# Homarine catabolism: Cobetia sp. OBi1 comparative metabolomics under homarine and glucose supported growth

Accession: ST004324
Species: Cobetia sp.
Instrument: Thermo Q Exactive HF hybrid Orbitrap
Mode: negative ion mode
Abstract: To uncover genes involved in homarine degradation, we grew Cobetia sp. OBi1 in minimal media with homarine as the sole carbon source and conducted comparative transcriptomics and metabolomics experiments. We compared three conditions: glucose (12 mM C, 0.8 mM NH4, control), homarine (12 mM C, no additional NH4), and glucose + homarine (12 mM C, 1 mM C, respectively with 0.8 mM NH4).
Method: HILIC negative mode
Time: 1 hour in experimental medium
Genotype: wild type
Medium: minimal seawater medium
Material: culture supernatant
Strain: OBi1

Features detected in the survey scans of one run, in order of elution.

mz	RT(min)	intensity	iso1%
272.884	6.47	6.6e4	-
61.027	6.47	6.2e4	-
346.957	6.49	1.2e5	-
194.973	6.50	1.1e5	-
238.089	6.50	6.7e4	-
117.928	6.50	6.3e4	-
206.163	6.52	1.2e5	-
411.091	6.52	1.1e5	-
314.931	6.52	7.9e4	-
391.910	6.52	6.6e4	-
315.928	6.52	5.4e4	-
133.051	6.54	2.7e5	-
406.903	6.55	6.7e4	-
130.040	6.57	2.9e5	-
157.051	6.57	2.1e5	-
137.024	6.57	1.4e5	-
90.009	6.57	1.3e5	-
93.008	6.57	1.1e5	-
144.056	6.57	9.7e4	-
172.062	6.57	8.7e4	-
146.035	6.57	7.3e4	-
173.046	6.57	6.8e4	-
121.040	6.57	6.1e4	-
163.062	6.58	2.0e5	-
159.067	6.58	1.9e5	-
152.986	6.58	1.4e5	-
248.582	6.58	1.0e5	-
216.089	6.58	8.5e4	-
135.056	6.58	6.7e4	-
160.051	6.58	6.4e4	-
474.287	6.60	5.5e4	-
87.019	6.62	7.1e4	-
103.039	6.63	2.4e5	-
114.935	6.63	1.5e5	-
71.013	6.63	6.2e4	-
77.969	6.66	2.1e5	-
137.986	6.66	8.9e4	-
265.158	6.69	6.1e4	-
200.997	6.69	5.9e4	-
122.975	6.71	2.3e5	-
281.249	6.71	5.2e4	-
61.017	6.73	7.5e4	-
340.204	6.73	5.2e4	-
61.002	6.74	9.3e4	-
93.017	6.74	7.5e4	-
65.013	6.76	4.3e5	-
68.013	6.76	3.5e5	-
125.035	6.76	1.2e5	-
93.034	6.77	2.5e5	-
93.020	6.77	1.0e5	-
391.909	6.77	7.2e4	-
63.961	6.77	5.1e4	-
141.001	6.79	2.2e5	-
272.884	6.79	8.8e4	-
69.008	6.79	7.8e4	-
140.986	6.79	7.4e4	-
68.024	6.79	7.2e4	-
238.089	6.79	6.7e4	-
237.125	6.80	3.7e5	-
489.036	6.80	2.0e5	30
227.607	6.80	9.4e4	-
94.029	6.80	8.2e4	-
299.067	6.80	6.8e4	-
415.029	6.80	6.6e4	-
114.935	6.82	1.8e5	-
144.066	6.82	1.4e5	-
239.096	6.82	1.0e5	-
133.991	6.83	7.7e4	-
134.035	6.85	3.2e5	-
136.051	6.85	2.9e5	-
131.036	6.85	2.7e5	-
110.035	6.85	2.4e5	-
159.067	6.85	2.2e5	-
122.035	6.85	2.1e5	-
138.067	6.85	1.9e5	-
189.078	6.85	1.6e5	-
173.083	6.85	1.4e5	-
108.056	6.85	1.3e5	-
121.040	6.85	1.3e5	-
134.072	6.85	1.2e5	-
135.067	6.85	1.2e5	-
146.035	6.85	1.1e5	-
108.019	6.85	1.1e5	-
93.008	6.85	1.1e5	-
89.013	6.85	1.0e5	-
116.025	6.85	9.3e4	-
165.078	6.85	8.1e4	-
162.078	6.85	7.1e4	-
190.073	6.85	7.0e4	-
61.036	6.85	7.0e4	-
119.024	6.85	6.9e4	-
170.996	6.85	6.2e4	-
110.043	6.85	6.1e4	-
135.056	6.85	5.4e4	-
105.045	6.87	3.5e5	-
121.051	6.87	3.4e5	-
118.040	6.87	2.8e5	-
148.051	6.87	2.6e5	-
171.067	6.87	2.4e5	-
133.051	6.87	2.3e5	-
